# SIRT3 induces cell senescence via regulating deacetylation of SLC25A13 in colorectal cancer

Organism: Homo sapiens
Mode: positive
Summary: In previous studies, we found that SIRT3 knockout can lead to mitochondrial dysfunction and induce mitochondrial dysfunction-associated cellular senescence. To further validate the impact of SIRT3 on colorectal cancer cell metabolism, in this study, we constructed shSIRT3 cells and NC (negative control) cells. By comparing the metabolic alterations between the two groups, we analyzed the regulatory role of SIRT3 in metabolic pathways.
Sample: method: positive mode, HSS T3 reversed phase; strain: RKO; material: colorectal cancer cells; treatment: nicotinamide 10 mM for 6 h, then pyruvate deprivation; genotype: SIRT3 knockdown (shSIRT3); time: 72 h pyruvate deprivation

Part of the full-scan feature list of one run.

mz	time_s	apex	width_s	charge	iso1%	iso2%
779.2403	511	3.8e5	19	-	-	-
134.9927	512	1.4e6	4	-	-	-
129.1018	512	7.8e5	5	-	-	-
113.0595	512	7.7e5	6	-	-	-
205.9143	512	5.5e5	4	-	-	-
375.1279	513	1.1e6	5	-	-	-
474.2311	513	1.1e6	6	1	28	-
779.3322	513	9.6e5	10	-	-	-
520.3304	513	6.9e5	4	-	-	-
172.0960	513	6.0e5	6	-	-	-
217.1061	513	5.7e5	5	-	-	-
190.1065	513	5.2e5	4	-	-	-
952.7387	513	4.9e5	9	-	-	-
659.5130	513	4.6e5	10	-	-	-
257.0982	513	4.4e5	5	-	-	-
138.0908	513	4.3e5	7	-	-	-
205.1207	513	3.9e5	4	-	-	-
173.0801	513	3.8e5	4	-	-	-
168.1011	514	1.5e6	5	-	-	-
212.0907	514	1.3e6	5	-	-	-
160.0419	514	9.8e5	7	-	-	-
186.1116	514	7.3e5	9	-	-	-
248.1116	514	6.5e5	4	-	-	-
716.0549	514	4.9e5	9	-	-	-
714.3873	514	4.9e5	12	-	-	-
768.9644	514	4.5e5	9	-	-	-
274.1634	515	1.1e6	4	-	-	-
451.2162	515	4.9e5	4	-	-	-
476.1674	515	3.8e5	4	-	-	-
323.1043	516	1.0e6	5	-	-	-
247.0735	516	5.6e5	4	-	-	-
564.3559	516	4.2e5	4	-	-	-
112.0755	517	2.6e6	5	-	-	-
291.1323	517	1.7e6	6	-	-	-
321.1462	517	5.1e5	4	-	-	-
991.2416	517	4.8e5	9	-	-	-
716.1390	517	3.8e5	7	-	-	-
238.0706	518	2.5e6	5	1	15	-
246.0782	518	1.9e6	4	-	-	-
414.2463	518	1.5e6	5	1	26	-
262.0730	518	1.2e6	4	-	-	-
152.0699	518	9.6e5	6	-	-	-
318.1893	518	7.2e5	4	-	-	-
200.0731	518	5.6e5	4	-	-	-
276.1250	519	3.2e6	4	-	-	-
438.2034	519	1.6e6	4	1	26	-
382.0964	519	6.8e5	5	-	-	-
517.1938	519	6.4e5	6	-	-	-
194.1531	519	5.4e5	4	-	-	-
259.1005	519	3.7e5	6	-	-	-
381.0986	520	4.7e6	6	2	38	-
475.3232	520	4.3e6	5	1	24	-
227.1743	520	3.0e6	5	2	28	-
252.1217	520	1.5e6	5	-	-	-
502.1829	520	1.2e6	4	-	-	-
498.3990	520	1.2e6	5	1	35	-
470.3678	520	9.8e5	5	-	-	-
464.2038	520	5.9e5	9	-	-	-
243.1327	521	7.0e5	7	-	-	-
337.1740	522	1.2e6	6	-	-	-
459.7219	522	5.2e5	5	-	-	-
260.1843	522	4.2e5	4	-	-	-
97.9914	522	3.8e5	115	-	-	-
532.9954	522	3.8e5	5	-	-	-
171.9921	523	2.4e6	95	-	-	-
210.0751	523	1.0e6	5	-	-	-
439.0990	523	7.9e5	47	-	-	-
122.0597	523	5.4e5	126	-	-	-
174.0542	523	4.5e5	8	-	-	-
113.0959	524	5.2e5	5	-	-	-
185.1064	525	1.1e6	5	-	-	-
235.0966	525	6.6e5	4	-	-	-
184.0985	525	5.8e5	6	-	-	-
317.2054	526	1.2e6	9	1	17	-
183.1847	526	6.7e5	5	-	-	-
566.4245	527	3.6e6	5	1	32	-
283.7159	527	2.5e6	5	2	36	-
126.0909	527	1.7e6	5	-	-	-
137.0261	527	1.7e6	5	-	-	-
170.1167	527	1.5e6	4	-	-	-
588.4062	527	1.3e6	5	1	45	-
188.1272	527	1.3e6	4	-	-	-
420.0392	527	1.1e6	44	2	42	-
210.1090	527	7.5e5	7	-	-	-
180.0646	527	7.3e5	6	-	-	-
142.1220	527	6.8e5	4	-	-	-
303.1719	527	5.4e5	4	-	-	-
105.0334	527	4.3e5	4	-	-	-
991.3672	527	3.8e5	14	-	-	-
174.0211	528	5.4e6	6	1	6	5
167.0331	528	2.6e6	7	1	8	-
659.7435	528	8.0e5	7	-	-	-
110.5216	528	6.5e5	32	-	-	-
659.6670	528	6.2e5	8	-	-	-
206.0471	528	5.2e5	4	-	-	-
372.2360	528	4.6e5	4	-	-	-
190.0490	528	4.0e5	8	-	-	-
172.0054	529	2.4e6	5	-	-	-
186.1479	529	1.5e6	5	-	-	-
200.0907	529	5.4e5	5	-	-	-
216.1216	529	4.3e5	8	-	-	-
242.0646	530	2.9e6	5	-	-	-
322.5948	530	1.3e6	5	2	41	-
286.0906	530	7.0e5	6	-	-	-
228.0854	530	6.9e5	6	-	-	-
651.1256	530	6.2e5	5	-	-	-
786.1595	530	5.0e5	36	-	-	-
169.0851	530	4.8e5	17	-	-	-
206.0416	530	4.1e5	4	-	-	-
385.1406	530	3.7e5	8	-	-	-
642.1861	531	1.8e6	5	1	25	-
160.0419	531	1.8e6	5	-	-	-
483.1520	531	1.3e6	5	-	-	-
348.0685	531	1.1e6	49	-	-	-
248.0574	532	3.3e6	5	-	-	-
156.0647	532	1.9e6	6	-	-	-
241.2024	532	9.7e5	4	-	-	-
651.0481	532	3.7e5	8	-	-	-
263.0835	533	1.1e6	6	-	-	-
270.0392	533	9.1e5	5	-	-	-
272.1300	533	6.6e5	5	-	-	-
550.1591	534	4.7e5	6	-	-	-
291.1145	534	4.4e5	3	-	-	-
199.9869	535	2.9e6	98	-	-	-
351.1895	535	1.3e6	5	1	21	-
242.0335	535	1.0e6	97	-	-	-
128.1065	535	8.5e5	6	-	-	-
474.2672	535	5.9e5	4	-	-	-
278.1008	535	5.8e5	4	-	-	-
183.1007	535	5.6e5	7	-	-	-
116.1067	538	1.3e6	6	-	-	-
102.0338	538	1.2e6	121	-	-	-
110.5215	538	6.3e5	5	-	-	-
284.0546	538	5.4e5	5	-	-	-
263.0913	539	1.7e6	5	-	-	-
476.1226	539	4.7e5	9	-	-	-
281.1133	539	4.0e5	9	-	-	-
169.9765	540	3.2e6	98	-	-	-
120.0553	540	6.0e5	5	-	-	-
227.9816	540	4.1e5	94	-	-	-
174.1116	541	1.9e6	10	-	-	-
91.0543	541	1.6e6	6	-	-	-
705.1344	541	5.0e5	28	-	-	-
449.1497	542	3.1e6	4	1	19	-
233.0760	542	1.8e6	4	-	-	-
123.0800	542	8.2e5	9	-	-	-
288.1789	542	7.7e5	4	-	-	-
199.1318	542	5.0e5	5	-	-	-
465.1447	542	3.8e5	4	-	-	-
472.1723	543	9.4e5	5	-	-	-
204.1221	543	7.4e5	8	-	-	-
239.1240	543	4.0e5	5	-	-	-
182.1167	544	1.8e6	6	1	12	-
515.1668	544	1.8e6	8	1	25	-
200.1271	544	1.1e6	6	-	-	-
204.1043	544	5.9e5	5	-	-	-
314.1270	545	2.4e6	5	1	18	-
174.1844	545	1.9e6	4	-	-	-
277.0668	545	1.3e6	4	-	-	-
262.0730	545	8.2e5	5	-	-	-
317.1876	546	1.4e6	5	-	-	-
186.1116	546	8.0e5	5	-	-	-
462.1880	546	4.9e5	8	-	-	-
287.2135	547	5.2e6	5	1	16	-
396.1566	547	1.0e6	4	-	-	-
444.2568	547	5.8e5	3	-	-	-
392.1827	547	4.4e5	5	-	-	-
210.0750	547	1.4e6	5	-	-	-
262.2363	547	5.9e5	4	-	-	-
246.0319	547	5.1e5	5	-	-	-
274.1418	547	4.2e5	5	-	-	-
220.0627	548	7.2e5	5	-	-	-
172.1323	548	5.6e5	7	-	-	-
285.1293	548	3.8e5	3	-	-	-
234.2051	549	3.2e6	4	-	-	-
440.1459	549	9.7e5	5	-	-	-
365.1186	549	8.2e5	4	-	-	-
262.1060	550	2.3e6	5	-	-	-
138.9947	550	5.5e5	99	-	-	-
216.1008	550	5.0e5	5	-	-	-
318.1894	551	7.3e5	4	-	-	-
234.1112	551	4.3e5	4	-	-	-
227.1531	552	1.8e6	5	-	-	-
123.0437	552	9.1e5	7	-	-	-
385.1734	552	5.1e5	6	-	-	-
184.0981	552	3.8e5	9	-	-	-
120.0804	553	2.4e6	6	1	9	-
208.0958	553	2.0e6	5	-	-	-
574.2827	553	9.9e5	5	-	-	-
256.0802	553	6.4e5	5	-	-	-
299.1473	554	1.9e6	9	1	16	-
321.1291	554	1.7e6	10	1	18	-
244.0625	554	1.2e6	5	-	-	-
352.1306	554	1.2e6	6	-	-	-
135.0799	554	9.7e5	10	-	-	-
454.1619	554	9.5e5	5	-	-	-
110.5216	554	6.4e5	17	-	-	-
251.1839	554	5.9e5	7	-	-	-
273.1657	554	5.5e5	8	-	-	-
238.1061	554	4.9e5	4	-	-	-
